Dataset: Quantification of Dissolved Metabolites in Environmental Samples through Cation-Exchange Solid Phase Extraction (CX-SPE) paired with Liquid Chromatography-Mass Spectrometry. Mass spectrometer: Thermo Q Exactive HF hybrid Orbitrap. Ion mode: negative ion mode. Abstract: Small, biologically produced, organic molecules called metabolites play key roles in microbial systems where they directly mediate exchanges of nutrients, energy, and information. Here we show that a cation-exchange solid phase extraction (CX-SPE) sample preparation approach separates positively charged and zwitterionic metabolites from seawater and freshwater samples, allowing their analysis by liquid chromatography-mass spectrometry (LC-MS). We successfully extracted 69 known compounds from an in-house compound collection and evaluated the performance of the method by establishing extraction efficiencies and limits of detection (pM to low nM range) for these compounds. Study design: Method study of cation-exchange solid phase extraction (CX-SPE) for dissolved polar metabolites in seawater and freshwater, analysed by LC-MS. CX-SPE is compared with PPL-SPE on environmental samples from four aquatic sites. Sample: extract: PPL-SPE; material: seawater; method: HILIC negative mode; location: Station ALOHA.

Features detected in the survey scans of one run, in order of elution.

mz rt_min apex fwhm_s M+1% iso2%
71.013 0.08 2.6e5 6 - -
116.034 0.08 2.5e5 4 - -
84.044 0.08 2.4e5 5 - -
63.991 0.08 2.3e5 5 - -
165.019 0.08 1.6e5 9 - -
126.904 0.08 1.2e5 6 - -
114.055 0.08 1.1e5 8 - -
128.035 0.10 2.7e5 4 - -
227.058 0.10 2.7e5 5 - -
138.019 0.10 2.4e5 4 - -
227.094 0.10 2.1e5 4 - -
187.098 0.10 2.1e5 4 - -
103.016 0.10 1.9e5 3 - -
103.003 0.12 1.3e5 6 - -
140.010 0.12 5.6e4 7 - -
129.018 0.13 4.0e4 13 - -
132.867 0.15 1.2e5 102 - -
169.834 0.15 9.0e4 6 - -
178.054 0.15 5.1e4 10 - -
248.055 0.17 1.0e5 96 - -
283.639 0.18 1.1e5 34 - -
337.331 0.18 9.1e4 96 - -
61.027 0.18 7.8e4 12 - -
64.000 0.18 7.5e4 124 - -
61.005 0.18 6.5e4 7 - -
148.112 0.18 5.9e4 29 - -
233.155 0.18 5.3e4 26 - -
157.012 0.18 5.3e4 32 - -
116.959 0.18 5.1e4 28 - -
328.156 0.18 5.0e4 22 - -
286.913 0.18 4.1e4 9 - -
148.070 0.18 4.0e4 19 - -
61.017 0.20 2.1e5 11 - -
61.115 0.20 2.0e5 19 - -
211.278 0.20 1.1e5 7 - -
212.876 0.20 9.9e4 9 - -
167.053 0.20 8.7e4 7 - -
215.010 0.20 7.2e4 104 - -
283.629 0.20 7.1e4 36 - -
61.036 0.20 6.0e4 41 - -
239.113 0.20 5.3e4 87 - -
145.983 0.20 4.5e4 45 - -
125.899 0.20 4.0e4 14 - -
127.039 0.20 3.9e4 9 - -
73.028 0.21 2.3e5 179 - -
117.091 0.21 5.8e4 53 - -
208.043 0.21 4.4e4 33 - -
91.039 0.21 4.0e4 18 - -
147.056 0.23 5.3e4 25 - -
226.010 0.23 4.8e4 15 - -
129.045 0.23 4.4e4 25 - -
119.035 0.24 5.5e4 10 - -
420.171 0.24 4.8e4 8 - -
166.957 0.26 6.5e4 42 - -
162.960 0.29 8.7e4 30 - -
61.018 0.29 8.4e4 7 - -
82.960 0.29 6.6e4 19 - -
144.975 0.29 4.9e4 27 - -
176.094 0.32 5.8e4 6 - -
241.085 0.32 5.4e4 19 - -
122.054 0.32 4.6e4 15 - -
183.004 0.32 3.7e4 7 - -
172.051 0.34 4.8e4 33 - -
107.037 0.36 1.2e5 8 - -
189.089 0.36 6.2e4 14 - -
119.035 0.36 5.4e4 11 - -
164.065 0.36 4.8e4 10 - -
170.072 0.36 4.3e4 8 - -
124.059 0.36 4.3e4 17 - -
251.105 0.36 4.0e4 5 - -
83.043 0.36 3.9e4 5 - -
153.030 0.36 3.8e4 7 - -
386.183 0.36 3.7e4 73 - -
161.083 0.38 2.2e5 7 - -
123.067 0.38 1.8e5 7 - -
76.987 0.38 1.8e5 5 - -
167.053 0.38 9.6e4 15 - -
187.073 0.38 8.2e4 6 - -
215.105 0.38 6.7e4 7 - -
149.054 0.38 6.0e4 6 - -
139.062 0.38 5.8e4 5 - -
126.066 0.38 5.4e4 14 - -
257.116 0.38 5.1e4 9 - -
203.057 0.38 4.6e4 8 - -
132.039 0.38 4.5e4 14 - -
192.077 0.38 4.0e4 17 - -
227.527 0.38 4.0e4 5 - -
149.071 0.38 3.9e4 24 - -
103.029 0.38 3.8e4 9 - -
119.043 0.38 3.7e4 22 - -
149.035 0.39 4.5e4 15 - -
136.991 0.41 5.2e4 37 - -
147.019 0.41 3.9e4 75 - -
215.082 0.42 3.7e4 4 - -
228.932 0.46 6.4e4 28 - -
265.158 0.46 5.1e4 65 - -
211.912 0.46 4.3e4 4 - -
95.975 0.47 8.9e4 35 - -
248.080 0.49 3.9e4 15 - -
227.517 0.49 3.9e4 6 - -
148.952 0.50 2.4e5 549 - -
167.053 0.50 9.4e4 5 - -
272.019 0.52 1.5e5 81 - -
473.284 0.52 7.5e4 115 - -
196.065 0.54 9.0e4 21 - -
227.058 0.54 4.8e4 39 - -
257.240 0.54 4.2e4 48 - -
251.105 0.55 4.1e4 11 - -
74.961 0.55 4.0e4 23 - -
173.957 0.57 3.8e4 55 - -
182.047 0.58 5.1e4 10 - -
160.070 0.58 4.3e4 6 - -
312.012 0.60 8.3e4 41 - -
167.053 0.63 1.1e5 7 - -
339.201 0.63 1.0e5 83 - -
168.030 0.63 4.3e4 17 - -
227.509 0.65 4.1e4 8 - -
61.017 0.66 1.7e5 7 - -
156.066 0.66 5.8e4 91 - -
61.027 0.66 5.5e4 22 - -
170.082 0.66 5.0e4 32 - -
260.130 0.66 4.8e4 42 - -
248.080 0.66 3.9e4 19 - -
211.912 0.68 4.4e4 13 - -
229.063 0.73 7.2e4 37 - -
326.188 0.73 5.2e4 54 - -
134.054 0.73 4.2e4 28 - -
381.204 0.74 1.2e5 81 - -
235.954 0.74 4.3e4 15 - -
136.862 0.74 3.7e4 25 - -
167.053 0.76 1.0e5 11 - -
61.001 0.78 2.0e5 5 - -
184.109 0.78 5.9e4 56 - -
61.027 0.79 6.4e4 4 - -
135.039 0.79 3.8e4 11 - -
161.083 0.81 1.6e5 22 - -
202.073 0.81 1.4e5 16 - -
119.024 0.81 1.3e5 20 - -
133.059 0.81 1.0e5 9 - -
188.094 0.81 9.3e4 20 - -
203.057 0.81 4.5e4 14 - -
215.105 0.81 4.2e4 22 - -
134.046 0.81 4.1e4 39 - -
241.085 0.82 4.8e4 13 - -
227.499 0.82 4.2e4 9 - -
123.030 0.82 4.0e4 18 - -
181.052 0.82 3.7e4 12 - -
68.024 0.86 3.8e4 14 - -
134.072 0.89 2.5e5 7 - -
108.019 0.89 2.4e5 9 - -
123.067 0.89 1.9e5 14 - -
104.024 0.89 1.4e5 14 - -
158.047 0.89 1.1e5 8 - -
84.019 0.89 9.4e4 6 - -
76.003 0.89 7.0e4 10 - -
212.017 0.89 6.0e4 26 - -
119.036 0.89 5.5e4 21 - -
96.019 0.89 3.8e4 25 - -
135.970 0.89 3.8e4 32 - -
79.956 0.90 1.7e5 21 - -
149.083 0.90 5.5e4 16 - -
175.098 0.90 4.1e4 13 - -
61.011 0.90 4.0e4 18 - -
219.089 0.90 3.7e4 53 - -
206.163 0.92 7.8e4 125 - -
285.271 0.92 4.0e4 56 - -
211.912 0.92 3.7e4 19 - -
61.027 0.95 5.5e4 9 - -
115.014 0.95 3.7e4 54 - -
227.493 0.97 4.3e4 9 - -
164.035 0.98 4.5e4 23 - -
281.249 1.00 5.1e4 43 - -
134.046 1.00 3.8e4 10 - -
134.864 1.01 6.8e4 87 - -
158.035 1.01 4.9e4 21 - -
223.074 1.01 3.8e4 7 - -
61.017 1.06 1.8e5 6 - -
227.489 1.06 3.8e4 11 - -
248.080 1.08 3.9e4 27 - -
61.027 1.09 5.8e4 10 - -
103.039 1.11 3.8e4 16 - -
238.109 1.16 2.1e5 458 - -
61.004 1.16 4.5e4 8 - -
312.173 1.17 5.4e4 74 - -
210.932 1.17 4.5e4 59 - -
127.076 1.17 3.8e4 28 - -
137.054 1.19 3.9e4 9 - -
355.099 1.20 1.2e5 83 - -
123.901 1.20 8.3e4 85 - -
61.002 1.22 1.0e5 9 - -
192.089 1.22 3.8e4 5 - -
232.084 1.27 3.9e4 17 - -
265.148 1.28 9.3e4 14 - -
339.905 1.28 6.7e4 32 - -
157.012 1.28 5.0e4 34 - -
117.055 1.28 4.3e4 28 - -
79.956 1.30 2.0e5 77 - -
92.050 1.30 1.6e5 43 - -
61.017 1.30 1.3e5 9 - -
235.122 1.30 1.2e5 92 - -
